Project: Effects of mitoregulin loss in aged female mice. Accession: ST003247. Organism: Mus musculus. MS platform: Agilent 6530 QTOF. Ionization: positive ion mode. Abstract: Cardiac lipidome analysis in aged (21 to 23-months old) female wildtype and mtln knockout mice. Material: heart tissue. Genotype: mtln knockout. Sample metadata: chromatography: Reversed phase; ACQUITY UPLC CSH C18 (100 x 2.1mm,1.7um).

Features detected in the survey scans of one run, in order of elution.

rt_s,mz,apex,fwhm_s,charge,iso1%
359,678.505,2.5e3,7,-,-
360,705.724,1.4e4,4,1,56
360,429.374,4.3e3,6,1,41
360,731.740,1.0e4,4,1,55
360,388.355,2.1e3,4,-,-
360,413.268,2.1e3,9,-,-
362,590.438,2.4e3,4,1,37
362,789.554,2.2e3,19,-,-
363,802.536,1.2e4,9,1,48
363,723.550,6.5e3,10,1,49
363,679.456,2.9e3,4,-,-
363,1372.001,8.0e3,4,1,88
363,464.445,2.0e3,5,1,42
364,814.571,1.3e4,8,1,56
364,836.535,8.5e3,6,1,53
364,773.534,5.4e3,6,1,58
364,540.410,2.6e3,5,1,29
365,876.552,2.3e4,6,1,58
365,790.559,1.3e4,6,1,45
365,851.563,2.8e3,6,-,-
365,892.537,2.6e3,6,1,61
365,912.518,2.1e3,9,-,-
365,810.562,5.1e3,9,1,51
365,870.594,3.3e3,6,1,59
365,795.521,3.0e3,9,-,-
365,762.519,2.8e3,6,-,-
365,1608.098,2.6e3,6,1,92
365,852.047,2.3e3,6,-,-
366,816.558,1.4e4,6,1,50
366,738.540,2.5e3,7,1,52
366,589.924,2.1e3,6,2,96
366,884.511,1.9e3,9,1,77
367,842.513,9.9e3,8,1,53
367,704.524,8.1e3,9,1,44
367,894.526,6.5e3,8,1,60
367,808.561,5.4e3,9,-,-
367,976.430,3.8e3,8,1,57
368,645.478,2.3e4,6,2,79
368,430.654,9.2e3,6,3,76
368,1289.944,4.6e3,6,1,83
368,911.513,4.2e3,9,-,-
368,862.578,2.1e3,4,1,70
369,886.570,7.8e3,5,1,60
369,776.528,4.1e3,4,1,54
370,736.491,5.0e3,6,1,50
370,495.892,4.0e3,4,2,76
370,839.548,3.8e3,3,2,93
370,872.579,3.6e3,6,1,70
370,819.561,2.4e3,6,-,-
371,920.537,8.5e3,4,1,61
371,937.527,4.4e3,3,-,-
371,1002.448,3.1e3,3,-,-
371,910.512,2.9e3,4,-,-
371,851.593,2.7e3,8,-,-
371,1657.096,2.2e3,3,-,-
371,1254.829,2.2e3,4,-,-
371,840.560,1.9e3,9,-,-
372,868.526,1.7e4,13,-,-
372,853.054,1.2e4,11,-,-
372,844.563,3.5e3,11,2,81
372,846.597,3.3e3,7,1,55
372,810.574,2.4e3,8,-,-
372,1301.815,2.2e3,9,-,-
372,800.556,2.1e3,13,-,-
372,1267.332,8.0e3,9,2,160
372,542.478,3.1e3,5,-,-
373,1682.109,1.9e4,7,1,138
373,841.564,8.4e3,11,2,113
373,1682.614,7.5e3,6,1,82
373,1256.340,7.4e3,7,2,147
373,727.569,2.5e3,11,-,-
373,1150.803,2.3e3,6,1,71
373,427.378,2.1e3,11,-,-
374,835.573,1.0e4,6,-,-
374,770.514,9.0e3,6,1,47
374,1671.112,6.7e3,4,2,202
374,575.908,5.2e3,7,2,63
374,1248.350,2.8e3,9,2,137
374,1687.096,2.8e3,8,2,117
374,789.558,2.3e3,3,-,-
374,1664.624,2.0e3,6,-,-
375,833.227,5.2e3,5,-,-
375,931.689,3.8e3,6,1,63
375,917.670,2.4e3,10,1,52
375,902.575,2.4e4,6,1,53
375,1592.066,1.9e4,4,1,101
375,1610.110,1.0e4,6,1,102
375,885.548,4.1e3,6,1,77
376,1634.110,1.1e4,9,1,100
376,813.529,1.0e4,5,-,-
376,1560.094,5.0e3,6,1,106
376,1614.060,3.2e3,6,1,91
376,1642.081,2.5e3,5,1,117
376,738.641,2.0e3,6,-,-
377,784.500,4.6e3,5,1,48
377,1511.030,2.6e3,4,1,105
378,698.498,1.4e4,6,1,50
378,768.561,5.1e3,11,1,51
379,869.530,8.9e3,13,-,-
379,1671.020,8.5e3,4,1,114
379,721.585,4.0e3,6,1,46
379,839.549,3.8e3,7,-,-
380,870.514,1.4e4,6,1,51
380,826.538,8.7e3,7,1,65
380,937.528,4.4e3,6,1,59
380,711.540,4.1e3,6,1,44
380,752.526,3.2e3,9,1,57
380,1002.446,3.2e3,6,1,49
380,910.512,2.4e3,6,1,75
380,914.544,1.0e4,6,1,69
380,940.576,9.6e3,5,1,65
380,707.382,7.8e3,6,1,56
380,840.579,5.9e3,9,-,-
380,1622.097,5.3e3,12,1,99
380,954.594,4.1e3,4,1,66
381,886.518,4.7e3,5,1,71
381,863.463,3.4e3,4,-,-
382,645.477,2.4e4,6,2,86
382,1106.781,1.1e4,6,1,74
382,430.654,7.7e3,6,3,87
382,1289.940,5.4e3,6,1,75
382,878.572,1.5e4,10,1,53
382,786.545,4.3e3,6,1,49
382,846.537,2.6e3,6,-,-
382,417.329,2.5e3,5,-,-
382,816.048,2.4e3,4,-,-
383,778.537,3.0e4,6,1,47
383,906.599,6.4e3,6,1,57
383,848.579,2.8e3,9,1,60
384,880.585,1.8e4,6,1,49
384,882.597,1.3e4,6,-,-
384,692.525,3.1e3,6,1,46
384,539.916,3.1e3,5,1,31
384,345.606,2.8e3,5,3,85
384,1641.069,2.4e3,4,-,-
385,1034.798,1.3e4,6,1,65
385,817.558,3.2e3,6,-,-
385,767.558,3.0e3,15,-,-
385,850.250,2.8e3,5,1,82
385,1566.057,2.2e3,8,1,82
385,1544.069,7.4e3,6,1,93
385,1637.127,5.3e3,6,-,-
385,1621.069,3.2e3,4,-,-
385,1536.091,2.7e3,6,1,92
385,785.579,2.4e3,4,-,-
385,769.555,2.0e3,4,-,-
386,1594.084,2.6e4,5,1,98
386,1568.067,1.1e4,5,1,95
386,1598.050,8.6e3,6,1,101
386,1562.112,5.5e3,7,1,87
386,875.626,5.1e3,6,1,60
386,715.574,3.9e3,6,1,41
386,1590.068,3.0e3,6,1,97
386,798.559,2.3e3,10,-,-
387,1612.124,1.1e4,6,1,100
387,1586.111,8.5e3,7,1,100
387,419.315,8.0e3,6,2,57
387,1616.071,6.1e3,6,1,105
387,889.641,4.1e3,6,1,70
387,826.500,3.3e3,3,-,-
387,1644.092,3.0e3,6,1,94
387,845.537,2.8e3,5,-,-
387,1623.091,1.9e3,9,-,-
387,719.570,2.4e4,6,-,-
387,837.620,2.2e4,6,1,52
387,1606.077,2.9e3,7,1,100
387,1662.128,2.2e3,8,1,101
387,746.515,2.0e3,6,-,-
388,368.389,2.3e4,5,1,26
388,802.538,2.2e4,11,1,50
388,738.517,1.2e4,6,1,49
388,455.493,7.7e3,5,1,34
388,1638.126,4.9e3,8,1,85
388,469.509,4.8e3,5,1,37
388,1625.117,2.7e3,6,1,70
388,734.572,2.1e3,6,1,41
389,829.056,2.1e3,7,-,-
390,813.555,3.7e3,11,-,-
390,870.537,3.1e3,8,1,59
390,824.578,2.7e3,11,1,57
390,740.534,2.5e3,5,-,-
390,866.585,2.2e3,9,-,-
390,752.558,2.1e3,6,1,70
390,854.567,2.1e4,6,1,47
390,840.556,1.4e4,6,1,58
391,747.518,1.0e4,7,1,48
391,385.347,4.0e3,6,1,36
391,846.582,3.1e3,6,1,60
391,721.506,3.1e3,6,1,36
391,502.319,2.1e3,24,1,45
391,798.539,2.1e3,4,-,-
392,698.391,2.4e4,8,1,53
392,575.504,7.4e3,6,1,40
392,760.568,5.1e3,14,1,38
392,754.457,2.2e3,6,1,60
392,718.538,5.4e3,10,-,-
392,681.364,3.3e3,8,1,55
392,1615.126,3.0e3,10,1,61
392,1529.076,2.1e3,6,1,98
393,1571.092,4.0e3,6,-,-
393,1538.109,3.7e3,6,1,91
393,1600.117,3.2e3,6,-,-
393,823.568,2.2e3,3,-,-
393,1573.087,2.1e3,4,-,-
393,1602.116,2.1e3,4,-,-
394,1564.128,1.8e4,5,1,97
394,895.660,1.1e4,6,1,55
394,836.561,8.3e3,10,1,58
394,750.510,7.6e3,6,1,43
394,1597.126,2.9e3,4,-,-
394,787.568,2.1e3,6,-,-
394,1551.090,2.0e3,6,-,-
395,805.054,7.5e3,4,1,25
395,448.335,5.1e3,6,2,63
395,850.594,5.0e3,7,-,-
395,794.064,3.9e3,5,-,-
395,890.552,3.0e3,4,-,-
395,221.111,2.5e3,26,-,-
395,242.284,2.2e3,278,-,-
395,1195.332,2.2e3,6,2,125
395,752.538,2.2e3,7,-,-
395,872.542,7.0e3,9,1,61
396,770.575,1.6e4,4,1,24
396,1463.031,7.5e3,4,1,91
396,889.529,4.4e3,9,-,-
396,862.516,2.4e3,6,1,67
397,754.559,9.0e3,5,1,55
397,300.202,5.4e3,98,1,17
397,714.514,4.8e3,9,1,44
397,681.477,4.2e3,6,-,-
397,954.449,3.1e3,9,1,57
397,726.531,4.8e3,4,1,47
397,982.662,2.3e3,6,1,69
398,740.558,1.6e4,7,1,44
398,762.536,2.5e3,6,-,-
398,904.578,2.5e3,9,-,-
399,118.086,1.7e4,26,-,-
399,738.508,9.0e3,7,1,50
399,838.570,5.9e3,9,1,53
399,186.057,5.3e3,25,1,20
399,817.055,2.4e3,11,-,-
399,787.067,8.1e3,5,2,120
399,525.047,7.4e3,4,3,94
399,775.548,2.9e3,7,-,-
399,866.589,2.9e3,3,1,52
399,636.496,2.8e3,6,1,37
399,799.545,2.1e3,4,-,-
400,882.601,2.1e4,6,1,60
400,766.563,1.6e4,6,1,43
400,797.565,3.1e3,11,-,-
400,494.564,1.9e3,6,-,-
400,774.542,1.9e3,4,-,-
401,822.601,2.9e4,5,1,53
401,517.904,2.9e4,4,2,72
401,1034.798,1.4e4,4,1,64
401,896.541,3.2e3,6,-,-
401,345.605,2.2e3,4,3,70
401,752.548,2.2e3,7,-,-
402,759.587,3.0e4,4,1,44
402,858.601,1.5e4,5,1,57
402,742.561,7.6e3,5,-,-
402,426.322,6.1e3,6,2,61
402,1562.114,5.6e3,4,1,87
402,1406.144,5.5e3,3,-,-
402,716.558,3.3e3,4,-,-
402,1574.115,2.7e3,5,1,84
402,851.635,1.9e4,6,1,54
402,1634.116,1.4e4,4,1,115
402,1588.131,1.3e4,4,1,101
402,1623.128,6.2e3,11,2,140
402,570.548,5.6e3,3,-,-
402,1582.102,4.9e3,3,1,122
402,1600.130,4.7e3,4,1,84
402,907.689,4.4e3,14,-,-
402,1220.342,4.2e3,3,2,166
402,1598.117,4.2e3,4,-,-
402,1570.093,4.1e3,4,1,95
403,818.065,6.8e3,11,-,-
403,1548.113,5.2e3,9,1,89
404,809.236,2.5e4,4,-,-
405,127.513,1.3e4,6,-,-
406,127.727,1.0e4,4,-,-
406,127.407,1.0e4,5,-,-
406,127.833,7.2e3,4,-,-
406,127.301,5.7e3,4,-,-
406,127.940,4.2e3,4,-,-
407,928.591,1.1e4,7,1,56
407,1547.089,4.4e3,4,-,-
408,740.524,2.0e4,6,1,44
409,1578.090,3.0e4,6,1,105
409,1512.108,1.7e4,6,1,84
409,1625.128,4.3e3,16,1,66
409,802.569,5.4e3,9,1,60
409,1220.341,3.0e3,5,-,-
410,778.572,1.5e4,11,1,52
410,1636.123,1.2e4,6,1,83
410,582.473,1.1e4,6,1,41
410,1636.631,7.6e3,4,2,127
410,1544.203,6.0e3,5,1,99
410,1634.618,3.7e3,4,1,77
410,1212.840,2.5e3,6,-,-
410,1221.845,2.4e3,4,-,-
411,936.619,4.5e3,5,1,69
411,1210.815,3.2e3,5,1,88
411,1577.130,3.0e3,9,-,-
411,1584.132,2.3e3,6,-,-
412,1660.125,8.9e3,6,1,133
412,1604.108,6.5e3,6,1,97
412,1535.147,4.8e3,7,1,100
412,1660.627,3.8e3,4,2,311
412,1231.333,3.6e3,5,2,144
412,1647.122,3.1e3,5,2,140
412,1570.161,3.0e3,3,1,87
412,1603.137,2.4e3,4,-,-
412,834.951,1.8e4,4,-,-
412,844.529,1.2e4,7,1,53
412,1244.341,5.6e3,5,2,153
413,870.542,7.8e3,5,1,60
413,746.515,6.7e3,9,1,57
413,737.640,5.6e3,7,-,-
413,841.563,5.4e3,4,2,81
413,1257.347,4.4e3,4,2,147
413,842.576,4.1e3,6,1,69
413,831.070,3.6e3,6,-,-
413,760.619,3.0e3,4,-,-
413,1686.131,2.8e3,4,1,104
413,1236.349,2.7e3,5,2,131
413,1562.151,2.6e3,4,1,67
413,151.097,2.3e3,6,-,-
413,1270.848,2.1e3,3,-,-
413,1249.354,2.0e3,3,2,137
413,728.524,2.0e3,4,-,-
413,1673.626,1.9e3,3,-,-
414,1669.128,7.9e3,11,-,-
414,812.582,6.6e3,13,1,50
414,695.487,6.1e3,6,2,90
414,1672.103,2.8e3,4,-,-
414,815.559,2.6e3,7,-,-
414,186.059,2.2e3,5,-,-
414,222.114,2.1e3,5,-,-
414,823.085,2.0e3,5,2,130
414,118.123,2.9e4,7,1,7
414,130.159,1.9e4,8,1,10
414,751.583,1.9e4,6,-,-
414,754.543,1.4e4,4,1,47
414,118.087,8.3e3,6,-,-
414,698.391,7.5e3,5,1,50
414,787.068,7.1e3,4,1,45
414,195.123,6.8e3,9,-,-
414,609.329,6.8e3,4,1,51
414,239.150,6.1e3,8,-,-
414,742.572,5.7e3,18,1,46
414,288.290,4.6e3,6,-,-
414,224.128,4.5e3,6,-,-
414,525.049,4.3e3,5,3,110
414,134.118,4.3e3,7,-,-
414,376.297,3.9e3,6,2,61
414,316.322,2.2e3,5,-,-
414,415.213,2.0e3,5,-,-
415,794.572,2.1e4,6,1,43
415,752.577,1.3e4,6,1,35
415,818.592,7.8e3,5,1,50
415,884.619,4.6e3,6,1,63
415,300.201,3.3e3,7,-,-
415,1464.097,2.5e3,4,1,97
415,283.177,2.5e3,5,-,-
415,1542.112,2.2e3,4,-,-
415,1610.122,2.1e3,6,1,112
415,338.342,2.0e3,6,-,-
415,432.242,2.0e3,6,-,-
416,793.572,1.5e4,6,-,-
416,569.334,1.4e4,5,1,50
416,1618.131,7.5e3,5,-,-
416,1619.112,6.4e3,4,1,61
416,788.541,6.0e3,11,1,39
416,736.546,3.6e3,5,-,-
416,1593.097,3.6e3,3,-,-
416,368.389,3.2e3,4,-,-
416,1693.124,2.3e3,4,-,-
417,1596.102,2.6e4,6,1,103
417,1601.071,1.2e4,5,1,54
417,781.561,3.0e3,10,-,-
417,798.586,2.6e3,4,-,-
417,1514.117,2.8e4,6,1,94
417,627.536,1.7e4,6,1,46
417,1496.070,1.1e4,6,1,95
417,1569.100,7.3e3,6,-,-
417,794.063,2.2e3,5,-,-
418,787.545,1.0e4,7,-,-
418,1670.128,6.9e3,9,1,59
418,560.904,3.8e3,7,2,75
418,883.687,2.9e3,7,-,-
418,624.420,2.2e3,3,-,-
419,1651.080,2.2e4,6,1,105
419,1550.087,1.7e4,6,-,-
419,785.132,8.9e3,6,-,-
419,851.627,7.4e3,9,1,53
419,865.643,6.3e3,7,1,85
419,1120.798,2.9e3,6,1,77
419,1551.058,6.6e3,6,1,48
